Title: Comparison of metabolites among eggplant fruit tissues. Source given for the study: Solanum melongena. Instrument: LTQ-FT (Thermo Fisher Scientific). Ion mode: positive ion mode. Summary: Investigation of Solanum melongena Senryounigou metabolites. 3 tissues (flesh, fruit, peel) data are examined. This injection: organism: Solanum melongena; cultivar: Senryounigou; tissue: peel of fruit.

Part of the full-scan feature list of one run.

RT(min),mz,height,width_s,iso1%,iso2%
7.48,1139.743,1.3e3,91,63,-
7.48,810.896,1.3e3,70,-,-
7.48,376.019,1.3e3,17,-,-
7.48,1140.705,1.3e3,88,31,-
7.48,1139.566,1.1e3,100,-,-
7.48,380.038,1.0e3,140,-,-
7.48,551.341,5.5e2,35,-,-
7.48,392.287,5.1e2,104,-,-
7.53,551.853,1.0e3,69,-,-
7.53,235.173,7.7e2,23,-,-
7.53,198.185,5.3e2,74,-,-
7.53,1139.788,4.9e2,68,-,-
7.53,380.027,3.7e2,21,-,-
7.53,391.295,3.4e2,38,-,-
7.53,569.805,3.1e2,15,-,-
7.58,1123.680,1.0e3,114,-,-
7.58,376.032,8.4e2,62,-,-
7.58,378.050,5.4e2,25,-,-
7.58,569.829,4.9e2,27,-,-
7.58,1119.673,3.9e2,18,-,-
7.62,1139.615,1.8e3,56,63,-
7.62,810.461,1.4e3,450,-,-
7.62,1139.702,1.4e3,146,-,-
7.62,381.036,1.0e3,67,-,-
7.62,810.392,9.9e2,45,-,-
7.62,811.445,7.7e2,120,-,-
7.62,266.232,5.9e2,24,-,-
7.67,1140.567,8.6e2,90,-,-
7.67,189.015,4.1e2,89,-,-
7.72,1119.776,7.0e2,36,-,-
7.72,391.291,5.4e2,148,-,-
7.72,812.422,5.2e2,18,-,-
7.78,294.264,4.9e2,15,-,-
7.78,188.018,3.6e2,27,-,-
7.83,429.240,5.4e2,87,-,-
7.87,641.273,5.5e2,39,-,-
7.87,811.395,4.6e2,48,-,-
7.92,1146.758,1.3e3,48,63,-
7.92,376.019,1.1e3,42,-,-
7.92,378.029,6.3e2,69,-,-
